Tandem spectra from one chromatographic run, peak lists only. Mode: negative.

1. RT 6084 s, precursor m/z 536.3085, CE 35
381.2173,231 456.5497,302 464.5247,214 474.1877,226 480.2719,204 491.9846,465 517.4595,393 518.4812,710 519.3729,1000 521.5214,343

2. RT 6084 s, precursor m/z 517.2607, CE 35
461.2872,116 463.4547,1000 471.3573,161 473.5388,185 474.4211,144 475.3521,147 476.4761,128 481.1974,116 499.5023,384 501.4548,297

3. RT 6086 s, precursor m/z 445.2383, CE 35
339.3139,98 353.2549,73 355.0183,87 381.0706,1000 383.4223,114 389.3557,85 400.3233,261 401.4253,391 408.3478,137 427.1554,342

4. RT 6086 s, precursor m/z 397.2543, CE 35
267.2844,156 298.2446,227 315.3566,190 325.3469,1000 339.2687,242 351.4336,699 353.3399,884 361.1928,423 379.3252,877 380.1600,209

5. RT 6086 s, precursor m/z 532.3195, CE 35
324.2645,118 326.1943,229 338.3098,79 339.2864,185 341.2943,350 351.3638,1000 395.2305,181 463.2850,139 514.4438,81 517.4582,663

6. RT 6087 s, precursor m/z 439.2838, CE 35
271.1007,130 367.2801,117 381.1629,74 385.2857,106 395.4325,508 396.4478,99 403.1757,92 411.2236,108 419.6968,207 421.2971,1000

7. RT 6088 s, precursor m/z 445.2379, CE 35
355.2435,100 381.0600,1000 387.7271,106 400.4668,89 407.2414,224 409.3637,210 426.3556,104 427.3538,99 428.0396,63 439.2627,62

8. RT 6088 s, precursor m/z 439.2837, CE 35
342.1135,68 367.2836,259 371.1149,123 371.9622,90 395.3287,287 403.4665,170 409.0284,83 411.3122,80 421.4102,1000 435.2946,59

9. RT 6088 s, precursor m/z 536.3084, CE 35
339.3260,403 354.2424,284 447.4326,725 473.5218,467 480.5115,430 491.9050,322 492.5930,393 498.1508,598 518.3129,448 519.2814,1000

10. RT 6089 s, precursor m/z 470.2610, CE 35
426.2050,1000 451.3241,345 452.3326,75 453.3412,51

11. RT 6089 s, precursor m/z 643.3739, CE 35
357.3503,155 383.1665,199 447.4367,123 453.3580,1000 569.3250,103 589.8248,87 599.4614,583 601.4338,136 625.5208,119 626.6834,144

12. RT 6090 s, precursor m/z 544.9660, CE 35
481.1603,1000 499.4525,209 500.4089,184 526.5084,72 527.5558,107

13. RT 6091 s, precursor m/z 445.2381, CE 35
355.3760,62 381.1048,1000 383.3001,190 399.2952,79 401.3221,240 407.2837,88 408.2962,131 409.4319,184 427.3235,152 437.5039,85

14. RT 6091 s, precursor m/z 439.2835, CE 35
269.7255,97 367.4330,99 393.4857,85 395.3963,250 403.3408,190 409.3747,94 420.3465,145 421.4580,1000 422.3445,107 435.4117,84

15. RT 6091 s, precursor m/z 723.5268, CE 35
387.8426,1000 534.4865,422 663.7046,569 677.7469,505 679.9642,514 681.4056,514 688.4659,532 706.2241,982 707.1776,566 709.8527,536

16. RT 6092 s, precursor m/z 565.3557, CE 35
268.9750,180 269.9999,387 271.0514,336 377.4655,168 431.0756,296 433.1284,374 519.3645,1000 521.3177,582 547.4429,340 549.5368,222

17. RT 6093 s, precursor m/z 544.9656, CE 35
392.3094,42 481.0650,1000 498.3072,80 499.5314,397 500.4385,316 503.5618,54 517.4795,42 526.4305,155 527.5035,152 530.2669,50

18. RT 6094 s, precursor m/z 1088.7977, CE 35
579.7278,127 713.7502,271 759.4348,1000 836.8165,103 875.3916,205 1042.9058,414 1043.5702,843 1044.1914,314 1071.6349,172 1073.0642,172

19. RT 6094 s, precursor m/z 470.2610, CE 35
425.1353,53 426.2462,1000 451.3625,321 452.4218,221 453.3933,58

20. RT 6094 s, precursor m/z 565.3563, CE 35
269.0787,730 270.0948,457 271.0089,328 425.2040,157 432.1233,157 503.5651,283 517.3629,172 519.4384,1000 522.4924,319 547.2896,667

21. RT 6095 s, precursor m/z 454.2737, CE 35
407.5609,187 408.3767,1000 436.0410,61

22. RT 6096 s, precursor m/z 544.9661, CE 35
481.0462,1000 498.4900,78 499.2501,172 500.3141,323 501.3867,80 527.4581,82

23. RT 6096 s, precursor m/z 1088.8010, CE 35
615.5984,161 703.6476,189 757.9930,187 759.7349,224 777.2056,106 821.1200,123 1042.4546,892 1043.2124,303 1043.8167,1000 1073.9648,170

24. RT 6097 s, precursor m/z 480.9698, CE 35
168.9825,281 219.0136,159 281.0723,805 331.1455,346 434.3529,1000 435.3582,308 437.3671,337 449.2882,298 462.4342,477 463.3198,659

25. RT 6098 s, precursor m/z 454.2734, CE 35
408.3659,1000 435.9854,47

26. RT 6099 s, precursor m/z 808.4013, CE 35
566.2568,100 710.4499,234 728.4880,661 754.4540,209 761.5567,821 762.3989,144 764.4822,1000 772.4944,400 789.4918,134 790.3719,463

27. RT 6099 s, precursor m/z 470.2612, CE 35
426.2301,1000 451.3476,250 452.4296,184 453.3888,69

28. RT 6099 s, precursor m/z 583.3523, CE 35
315.2086,162 326.7185,186 343.8647,244 441.3481,247 523.5041,165 537.3687,271 539.2678,704 540.2236,256 565.3988,1000 568.1236,213

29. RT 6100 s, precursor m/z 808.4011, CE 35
512.3870,158 646.3776,145 710.6399,219 728.4544,850 754.3561,175 761.4714,442 763.5051,162 764.3605,1000 772.3920,556 790.3456,555

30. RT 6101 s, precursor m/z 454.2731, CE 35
408.3499,1000 436.0985,44

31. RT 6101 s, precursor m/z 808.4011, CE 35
710.5415,296 711.5389,240 728.4821,528 729.4144,516 764.5065,530 765.4493,1000 772.3914,480 773.4727,376 790.4628,384 791.4564,359

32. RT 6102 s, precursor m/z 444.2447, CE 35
288.1189,192 323.2876,168 354.3238,294 383.7010,152 387.3431,895 398.9928,1000 400.1624,440 408.3331,334 426.3192,262 428.4287,177

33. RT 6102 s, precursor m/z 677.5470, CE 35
323.1328,62 389.4385,87 500.3856,92 501.4114,190 531.2802,81 583.4901,128 606.1168,67 615.5394,123 633.5979,1000 659.5159,414

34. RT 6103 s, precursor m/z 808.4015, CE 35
684.5779,203 710.4990,434 728.4874,768 754.4235,237 761.4533,484 763.8806,328 764.5490,1000 772.4571,662 789.7652,196 790.5179,572

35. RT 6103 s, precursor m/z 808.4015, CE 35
710.4277,188 728.4661,537 729.4489,338 754.4566,180 764.4152,1000 765.3996,349 772.3358,516 773.5188,270 790.4716,307 791.4258,341

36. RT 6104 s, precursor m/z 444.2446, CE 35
356.3990,181 388.3963,428 399.2968,252 400.4056,470 401.0818,286 407.3004,539 414.7497,178 425.3195,1000 426.2707,511 429.3251,191

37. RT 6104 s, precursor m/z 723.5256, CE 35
297.2883,498 387.4557,659 486.3342,717 503.3293,654 651.3079,1000 652.2886,565 656.3864,530 664.4587,527 679.4542,484 680.5840,519

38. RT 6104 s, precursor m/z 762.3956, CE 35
507.4595,467 508.4066,549 716.4210,349 717.8855,425 726.4169,639 743.7152,530 744.6865,1000 745.5779,306 746.6223,722 747.6221,498

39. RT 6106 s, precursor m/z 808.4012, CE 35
512.3652,234 642.4710,299 728.4511,613 729.5132,542 764.4063,1000 765.4336,682 772.4000,436 773.4302,462 790.3383,620 791.4618,383

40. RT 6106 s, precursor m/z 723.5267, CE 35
255.1648,640 315.3007,443 387.3790,1000 540.4155,418 661.2457,512 678.9291,356 679.5919,571 705.0638,747 705.7095,411 715.4502,328

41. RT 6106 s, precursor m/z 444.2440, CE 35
251.8505,129 382.3488,203 387.4600,1000 399.3357,564 400.3546,457 408.4287,448 417.1866,219 425.4324,444 426.4210,611 427.2304,312

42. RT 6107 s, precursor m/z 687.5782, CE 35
281.3439,79 641.7307,1000 669.4952,92

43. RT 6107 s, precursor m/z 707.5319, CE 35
299.3293,1000 645.0173,105 645.9910,67 653.0972,144 653.7443,179 661.1620,263 664.3466,73 679.4807,112 689.4161,309 690.2014,65

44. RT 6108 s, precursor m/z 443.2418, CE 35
269.1014,98 337.3531,95 355.3116,88 387.3522,319 398.2288,93 399.2776,631 405.4876,89 407.3167,1000 415.4109,115 425.3721,348

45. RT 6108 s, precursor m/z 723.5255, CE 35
256.0484,645 279.3182,562 387.3646,889 647.5740,600 651.2626,536 661.3771,994 676.9741,501 679.2679,982 687.2777,570 704.7550,1000

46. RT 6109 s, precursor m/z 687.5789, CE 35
641.7917,1000 643.5727,54 669.7044,57

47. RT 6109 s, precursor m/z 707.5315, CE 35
298.6868,515 645.5664,280 653.5391,940 661.8087,378 669.0683,172 670.5635,255 671.3987,185 689.2433,1000 689.9394,541 690.5441,229

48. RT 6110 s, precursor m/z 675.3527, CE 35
521.3420,201 551.4451,230 571.4741,363 603.5240,200 615.5528,531 631.2927,392 637.1613,213 643.2860,240 656.8840,232 657.5505,1000

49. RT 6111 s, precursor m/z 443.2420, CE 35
201.0045,140 292.9969,147 353.3429,388 387.3572,572 388.7285,176 389.4806,160 399.4764,895 407.2954,911 424.2904,421 425.3671,1000

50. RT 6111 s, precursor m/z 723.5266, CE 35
253.2849,381 256.2515,242 297.3170,486 315.1826,468 599.5375,302 678.8458,262 684.5204,311 686.6666,341 705.1888,1000 707.3210,369

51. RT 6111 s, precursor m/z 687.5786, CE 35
518.3042,86 641.7829,1000 669.1050,61

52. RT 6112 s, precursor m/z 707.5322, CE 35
299.3381,1000 541.6556,107 647.2928,73 651.7565,130 653.4224,242 661.4580,103 663.6249,149 671.3775,162 688.7294,314 689.6308,284

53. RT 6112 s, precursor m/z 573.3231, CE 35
519.5111,1000 528.9956,65 555.5261,65

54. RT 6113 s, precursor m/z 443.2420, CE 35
292.0058,255 292.8771,223 331.7854,358 337.3314,263 345.1194,214 371.2091,791 387.4009,1000 398.8571,813 425.4614,984 427.3745,240

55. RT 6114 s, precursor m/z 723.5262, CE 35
253.2156,596 315.3116,358 387.2465,696 457.4057,305 592.3591,393 599.8635,426 688.0610,550 694.5615,442 696.8073,333 706.3587,1000

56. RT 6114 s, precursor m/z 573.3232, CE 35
519.5450,1000

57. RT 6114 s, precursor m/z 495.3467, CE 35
431.1298,1000 451.5115,70 476.3974,96 477.3990,317 478.4208,98 479.3138,88

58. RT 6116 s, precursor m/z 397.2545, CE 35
311.1213,89 312.9865,113 324.8203,181 340.3507,112 353.2755,542 354.1508,73 361.2433,130 377.4298,76 379.2757,1000 381.1658,72

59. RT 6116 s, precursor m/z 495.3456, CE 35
340.2323,65 407.0565,59 431.0798,1000 450.9948,123 451.6530,91 476.2811,53 477.3355,502 478.3174,68 479.2369,170 480.3756,82

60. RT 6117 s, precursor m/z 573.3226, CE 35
519.5402,1000 555.5790,40

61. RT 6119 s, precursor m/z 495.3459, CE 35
341.2020,50 425.8218,52 431.0662,1000 451.3952,144 459.4225,52 476.4095,67 477.3553,366 478.1175,169 480.3620,59 493.7755,74

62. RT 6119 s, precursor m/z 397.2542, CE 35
325.3602,769 335.3309,203 343.4102,1000 351.3435,191 353.3075,460 355.1758,99 359.1588,93 369.7267,101 377.4494,182 379.3305,537

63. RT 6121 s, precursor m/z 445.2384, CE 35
381.1030,1000 387.3559,98 398.1644,83 399.4215,93 401.4530,410 407.1314,93 408.3205,380 409.3524,182 427.4965,154 439.6860,124

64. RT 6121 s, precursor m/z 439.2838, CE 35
373.4280,49 379.6928,41 385.2943,52 393.1602,56 395.3159,181 411.4544,109 420.2937,102 421.2464,1000 422.0007,51 422.9402,74

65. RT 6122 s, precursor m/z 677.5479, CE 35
319.2034,161 381.2936,1000 593.1185,285 613.0455,280 615.6663,349 633.3724,441 645.6191,561 646.2997,222 659.7132,232 662.5153,176

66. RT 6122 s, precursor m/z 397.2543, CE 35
217.1019,60 281.1192,58 325.3191,542 335.3605,189 343.3274,1000 351.3797,200 353.2950,201 355.2711,62 375.3423,112 379.1699,329

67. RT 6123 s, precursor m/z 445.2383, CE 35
279.2021,95 345.0920,99 381.0945,1000 389.3788,98 399.0623,163 401.4939,550 402.6784,96 407.3888,433 409.4472,290 427.2961,324

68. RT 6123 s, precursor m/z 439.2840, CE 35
285.2428,55 312.3905,72 377.4578,53 379.0030,90 393.4715,127 394.4221,104 395.3832,333 412.4832,63 419.9353,56 421.3108,1000

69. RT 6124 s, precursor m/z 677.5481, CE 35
209.2202,201 269.3164,144 381.2108,1000 593.0882,228 613.1618,829 615.9157,412 631.5235,191 633.2634,741 645.6457,522 659.5963,570

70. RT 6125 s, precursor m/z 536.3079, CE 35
283.1262,240 419.4850,185 490.2568,283 491.4240,267 492.2750,341 508.3677,441 517.6136,495 518.5842,345 519.4077,676 521.4697,1000

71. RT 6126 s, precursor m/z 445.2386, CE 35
355.4357,157 381.1577,1000 388.3819,141 400.2037,301 401.3067,456 408.4521,191 409.2452,175 417.4029,157 426.5063,155 427.4985,193

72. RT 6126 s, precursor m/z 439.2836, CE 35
285.2426,48 347.1975,47 363.1859,71 377.6604,66 395.4524,72 409.4862,44 421.2600,1000

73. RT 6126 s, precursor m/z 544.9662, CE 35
481.0045,1000 499.2943,179 500.4111,180 501.3464,156 513.4308,190 527.6432,154 529.3967,48

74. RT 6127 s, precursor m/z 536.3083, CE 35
267.0388,160 399.2609,329 442.2283,226 481.0933,199 492.2820,312 498.3629,248 517.5399,657 518.4775,1000 519.6291,676 521.1431,924

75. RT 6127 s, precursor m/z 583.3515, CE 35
269.2124,143 319.0091,105 509.4760,135 523.5281,110 527.4307,130 539.4146,1000 541.4075,134 547.6392,140 564.4296,98 565.4431,599

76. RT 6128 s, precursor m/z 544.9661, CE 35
264.3271,74 269.0414,84 381.2667,61 415.4244,62 481.0967,1000 499.1323,579 500.2908,476 501.4562,208 526.3757,78 527.5750,74

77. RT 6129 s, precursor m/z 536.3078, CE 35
364.3771,141 491.9655,348 495.4029,110 500.4289,277 503.8864,150 507.3001,112 518.4992,483 519.2283,603 520.1703,346 521.4215,1000

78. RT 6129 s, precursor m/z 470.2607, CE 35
426.3198,1000 451.3680,282 452.3958,348 455.3444,51

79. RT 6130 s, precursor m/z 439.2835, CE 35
154.9088,152 209.1049,270 227.0875,141 259.1995,354 395.1926,177 397.3518,323 399.2534,217 413.1303,135 422.3760,147 423.3096,1000

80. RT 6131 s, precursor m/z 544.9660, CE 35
477.3740,49 481.0692,1000 499.4333,330 500.3600,442 501.2397,131 526.4052,125 527.0349,57 527.6595,85

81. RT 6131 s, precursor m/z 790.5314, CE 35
459.3257,483 504.7159,396 537.3326,693 728.3756,1000 734.2629,313 744.7027,561 746.7169,353 771.6758,305 775.8400,420 776.7097,474

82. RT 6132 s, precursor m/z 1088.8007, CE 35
639.4949,112 758.7625,195 759.4357,143 790.0842,77 890.4916,94 940.7279,81 1043.1641,664 1043.8997,1000 1047.9878,220 1071.6440,247

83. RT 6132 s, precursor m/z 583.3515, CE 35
190.9202,152 329.3629,195 384.4496,259 499.3509,251 529.3041,331 537.4117,420 538.5754,352 540.4564,270 565.5545,1000 566.4122,218

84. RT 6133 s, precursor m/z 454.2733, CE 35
407.3210,100 408.3624,1000

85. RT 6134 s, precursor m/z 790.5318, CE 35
537.3026,473 538.3719,239 680.9357,145 715.7577,146 726.4783,386 728.5179,1000 744.7580,280 772.1940,547 772.8585,230 775.6880,167

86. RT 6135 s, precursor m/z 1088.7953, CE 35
713.5110,210 741.3778,65 758.4436,356 759.5171,331 776.5331,93 789.1828,107 790.7505,98 1042.7161,528 1043.7974,1000 1059.8684,62

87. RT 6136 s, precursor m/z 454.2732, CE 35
407.4562,126 408.3316,1000 436.1291,46

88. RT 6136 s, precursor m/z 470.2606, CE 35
426.2435,1000 427.3000,48 451.3909,469 452.4472,335 453.3911,55

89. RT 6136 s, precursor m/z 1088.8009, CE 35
478.4794,80 758.6158,293 759.5499,301 811.4543,53 834.8756,56 840.9452,77 1042.9932,470 1043.8922,1000 1045.6000,146 1071.3026,88

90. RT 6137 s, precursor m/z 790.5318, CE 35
461.5284,248 504.2349,346 537.3164,401 726.6604,292 728.5615,1000 771.4045,204 772.1044,309 772.9544,337 775.5190,251 776.6847,400

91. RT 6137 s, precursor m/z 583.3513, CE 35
431.2849,478 498.7092,670 521.5701,562 527.5231,628 537.3695,387 538.9003,422 565.5172,1000 567.0930,667 567.7466,504 568.6370,640

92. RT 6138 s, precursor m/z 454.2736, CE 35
407.6747,348 408.3942,1000 436.1992,50

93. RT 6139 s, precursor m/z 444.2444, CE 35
190.8243,181 323.9984,182 387.4711,526 399.4022,704 400.2831,724 407.4368,1000 408.4074,558 425.4791,959 426.3557,751 437.3970,438

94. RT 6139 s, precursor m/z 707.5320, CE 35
299.2446,843 300.3291,299 455.3297,301 645.8866,415 649.7896,352 654.2751,870 662.5165,260 672.2431,1000 690.5711,899 691.5189,263

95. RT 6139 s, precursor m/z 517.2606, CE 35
461.5624,57 463.4735,1000 471.2086,60 473.3221,133 475.3886,82 489.5480,59 499.3925,154 501.5044,114 502.5621,101 511.0287,66

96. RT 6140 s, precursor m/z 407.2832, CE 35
389.3503,1000

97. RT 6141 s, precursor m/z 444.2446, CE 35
179.2001,248 333.4087,281 355.3402,247 387.4136,678 399.3541,1000 400.3547,493 408.0222,822 415.4129,308 425.4810,341 439.2963,356

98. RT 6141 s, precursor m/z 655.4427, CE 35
259.9879,128 389.3888,603 425.5138,174 599.5922,380 601.4666,645 609.4516,1000 611.3821,562 619.5458,135 637.5889,562 638.5322,121

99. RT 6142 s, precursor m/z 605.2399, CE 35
529.4092,1000 561.3807,43 573.1729,249

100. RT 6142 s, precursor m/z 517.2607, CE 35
463.4594,1000 473.3611,118 475.3370,177 499.5206,159

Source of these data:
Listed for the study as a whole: Petroselinum crispum, blank sample
Mass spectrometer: LTQ-FT (Thermo Fisher Scientific)
Sample: tissue: root; cultivar: Paramount; treatment: cultivation shelf grown, 34S labeled; organism: Petroselinum crispum
Project: LC-MS analysis of parsley
